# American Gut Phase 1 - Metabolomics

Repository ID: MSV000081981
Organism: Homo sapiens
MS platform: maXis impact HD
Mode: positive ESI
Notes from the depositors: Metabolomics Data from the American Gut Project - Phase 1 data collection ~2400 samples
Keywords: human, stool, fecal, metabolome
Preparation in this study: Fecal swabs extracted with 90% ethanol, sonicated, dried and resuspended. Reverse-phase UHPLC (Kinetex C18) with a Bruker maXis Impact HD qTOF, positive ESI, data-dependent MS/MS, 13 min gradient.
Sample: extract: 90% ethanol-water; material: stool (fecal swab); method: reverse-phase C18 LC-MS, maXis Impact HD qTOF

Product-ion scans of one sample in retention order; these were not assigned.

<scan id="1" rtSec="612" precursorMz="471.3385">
<mz_array>177.1081 227.2039 303.1181 303.1398 369.1496 448.9514 454.3029 468.4432 468.5578 469.2094 469.3221 469.3506 469.3949 469.8285</mz_array>
<intensity_array>62 59 65 65 74 82 65 100 76 47 62 65 50 68</intensity_array>
</scan>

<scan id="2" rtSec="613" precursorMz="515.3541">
<mz_array>84.0422 85.0451 164.9799 215.7897 227.7920 227.9310 228.2342 317.2325 377.2220 429.2912 445.2262 450.3360 474.3716 484.9747 510.3950 513.1987 513.3595 515.3544</mz_array>
<intensity_array>13 4 7 6 4 4 6 6 4 5 5 4 4 10 4 6 8 100</intensity_array>
</scan>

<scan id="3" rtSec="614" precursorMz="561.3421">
<mz_array>124.0926 141.9889 227.1901 240.9834 310.3132 327.3381 335.1899 341.1917 350.8090 488.0349 515.3102 517.2771 517.3303 536.8830 558.8818 559.3245 559.3824 559.5142</mz_array>
<intensity_array>9 4 4 4 15 4 4 4 4 5 13 5 5 4 5 8 100 32</intensity_array>
</scan>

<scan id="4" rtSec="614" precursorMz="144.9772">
<mz_array>121.9655 122.1525 122.9709 131.9613 132.9593</mz_array>
<intensity_array>100 3 4 17 2</intensity_array>
</scan>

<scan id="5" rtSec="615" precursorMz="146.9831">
<mz_array>118.0642 123.9643 133.9597</mz_array>
<intensity_array>7 100 16</intensity_array>
</scan>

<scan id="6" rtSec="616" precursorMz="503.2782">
<mz_array>87.0449 121.0663 132.9640 197.1328 299.8165 324.3264 341.1932 359.2017 438.0707 457.2738 458.2766 459.2800 485.3462 501.3096 501.3633</mz_array>
<intensity_array>21 25 27 25 14 20 17 19 17 100 14 18 21 32 20</intensity_array>
</scan>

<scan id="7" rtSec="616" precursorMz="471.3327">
<mz_array>83.0864 90.9768 103.0388 134.0943 154.0616 171.0302 180.8738 209.1944 225.2207 251.0475 427.2678 430.3215 456.1279 468.3310 468.3572 468.5379 469.3129 471.3307</mz_array>
<intensity_array>6 4 6 5 6 5 4 8 5 5 4 4 8 5 5 7 5 100</intensity_array>
</scan>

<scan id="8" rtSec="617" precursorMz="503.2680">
<mz_array>119.0872 127.1107 157.0277 168.0797 175.0935 337.2429 374.6816 399.2268 437.1850 455.9793 457.2698 458.2796 485.2345 500.3504 501.2319 501.3080 501.3458 501.3809</mz_array>
<intensity_array>50 40 50 50 45 38 45 55 34 29 100 31 48 98 29 36 57 53</intensity_array>
</scan>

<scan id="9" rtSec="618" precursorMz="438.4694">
<mz_array>98.9841 116.9911 133.0881 214.0569 214.2185 221.1387 239.1475 257.2258 284.2964 352.8017 371.1343 373.9489 381.1433 422.9291 438.4693</mz_array>
<intensity_array>100 3 8 4 5 3 3 5 6 4 3 4 5 5 27</intensity_array>
</scan>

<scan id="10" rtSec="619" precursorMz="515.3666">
<mz_array>98.9851 205.1125 217.2159 283.2679 295.0804 371.3470 427.2687 459.2372 469.3077 470.3351 479.3252 483.3153 495.4045 512.2778 512.4692 512.5040 513.0042 513.4620</mz_array>
<intensity_array>100 31 31 26 19 32 19 23 24 26 22 23 23 23 41 25 27 40</intensity_array>
</scan>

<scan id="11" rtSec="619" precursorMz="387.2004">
<mz_array>82.9477 97.0672 98.9452 225.0430 239.0874 299.1516 341.1948 341.9147 342.2007 358.2558 370.1873 371.2394 385.2592 387.1965</mz_array>
<intensity_array>4 4 7 10 5 3 18 3 6 4 6 4 15 100</intensity_array>
</scan>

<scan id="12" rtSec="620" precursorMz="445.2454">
<mz_array>76.9264 84.0438 147.1219 150.0986 227.0718 269.1409 276.2035 298.0934 369.2286 382.0567 390.7127 399.2365 402.2432 443.2664 443.2964 443.3315 443.3776 445.2427</mz_array>
<intensity_array>8 5 6 6 6 11 6 7 6 5 16 15 7 9 15 32 5 100</intensity_array>
</scan>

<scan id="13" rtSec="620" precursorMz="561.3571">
<mz_array>84.0416 87.0421 151.1493 292.2192 309.3309 411.2736 457.2825 484.2996 491.2839 511.3516 515.3233 517.3407 519.1653 545.9369 547.3571 550.3762 559.3823 559.5181</mz_array>
<intensity_array>6 4 4 5 5 5 6 4 4 4 8 4 5 4 6 6 100 19</intensity_array>
</scan>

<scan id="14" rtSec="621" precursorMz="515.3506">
<mz_array>171.1355 176.9636 217.1430 223.0569 272.2379 336.7711 377.1885 394.1833 395.2422 468.3694 469.3084 473.2699 495.9571 512.3958 512.4602 513.3455 513.3931 515.3551</mz_array>
<intensity_array>5 4 5 4 4 9 4 6 7 4 4 4 4 5 4 11 5 100</intensity_array>
</scan>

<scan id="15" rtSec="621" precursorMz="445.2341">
<mz_array>105.0688 115.0752 149.1338 248.0692 346.1804 353.1720 353.2303 353.6767 362.1931 379.2026 390.7081 391.2060 399.2340 403.1638 404.2109 424.9649 443.3300 445.2406</mz_array>
<intensity_array>5 4 4 5 9 6 5 6 8 8 22 11 33 5 7 9 33 100</intensity_array>
</scan>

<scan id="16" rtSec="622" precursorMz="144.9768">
<mz_array>118.9637 120.9769 121.9661 122.9678 123.9679 131.9617</mz_array>
<intensity_array>2 2 100 3 9 10</intensity_array>
</scan>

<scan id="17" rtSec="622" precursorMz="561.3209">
<mz_array>90.9768 125.0823 153.1229 252.8339 282.2780 283.2840 310.3093 350.8767 391.1309 495.2945 515.3263 516.3150 558.4163 559.1513 559.2996 559.3807 559.5154 561.3271</mz_array>
<intensity_array>4 4 4 5 7 5 7 4 4 5 8 4 5 5 8 64 28 100</intensity_array>
</scan>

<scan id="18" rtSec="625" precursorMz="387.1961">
<mz_array>162.9904 176.0573 219.0569 281.0906 283.1589 284.1457 287.1968 304.9416 325.9502 338.7953 341.2000 344.9796 371.1508 371.2367 385.1567 385.2607 385.2965 387.1996</mz_array>
<intensity_array>5 5 4 3 6 4 4 3 4 4 13 3 5 5 3 22 8 100</intensity_array>
</scan>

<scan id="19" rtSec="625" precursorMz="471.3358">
<mz_array>131.0652 197.1229 359.1532 377.1331 381.1544 423.3327 468.4266 468.5324 468.9453 469.3021 469.4071 471.3310</mz_array>
<intensity_array>5 10 3 4 3 4 8 5 3 4 5 100</intensity_array>
</scan>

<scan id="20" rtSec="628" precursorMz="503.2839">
<mz_array>89.0597 115.9602 127.9609 158.9966 198.9756 218.9169 338.1616 392.3514 394.9883 399.2380 434.8102 457.2735 461.9307 484.4451 500.4632 501.2845 501.3684 503.2844</mz_array>
<intensity_array>4 4 5 5 5 4 3 4 3 4 3 5 5 3 4 3 17 100</intensity_array>
</scan>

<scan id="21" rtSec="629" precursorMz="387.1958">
<mz_array>82.9443 147.0998 195.1150 213.1655 241.1033 284.1595 328.9544 341.1912 347.0892 358.0259 365.0866 367.2785 385.2551 385.2965 387.2002</mz_array>
<intensity_array>3 4 4 4 5 3 5 19 2 4 4 3 31 4 100</intensity_array>
</scan>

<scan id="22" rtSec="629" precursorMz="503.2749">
<mz_array>84.0433 135.1151 159.0822 193.2033 247.0234 373.4617 399.2308 411.2698 428.2365 457.2778 458.2827 462.9509 497.9928 500.3386 501.3383 501.3661 501.4140 501.5030</mz_array>
<intensity_array>23 26 32 31 40 43 31 40 23 100 27 24 23 23 35 80 31 24</intensity_array>
</scan>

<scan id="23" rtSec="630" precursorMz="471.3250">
<mz_array>97.0664 133.1008 168.9625 220.2097 266.0596 279.0881 299.1627 320.1741 329.2198 398.2987 423.2085 425.9731 468.2379 468.3514 468.4106 468.5224 468.5652 471.3284</mz_array>
<intensity_array>6 5 3 5 3 4 5 4 4 6 3 3 3 4 4 4 4 100</intensity_array>
</scan>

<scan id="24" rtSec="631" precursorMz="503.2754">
<mz_array>105.0712 122.8955 135.9661 182.0424 237.0436 251.0566 274.0975 334.1650 385.2002 432.9943 439.8423 443.1708 457.2833 487.2572 501.0308 501.3217 501.3700 501.6910</mz_array>
<intensity_array>39 46 29 42 28 32 36 54 28 31 35 35 100 47 44 51 94 53</intensity_array>
</scan>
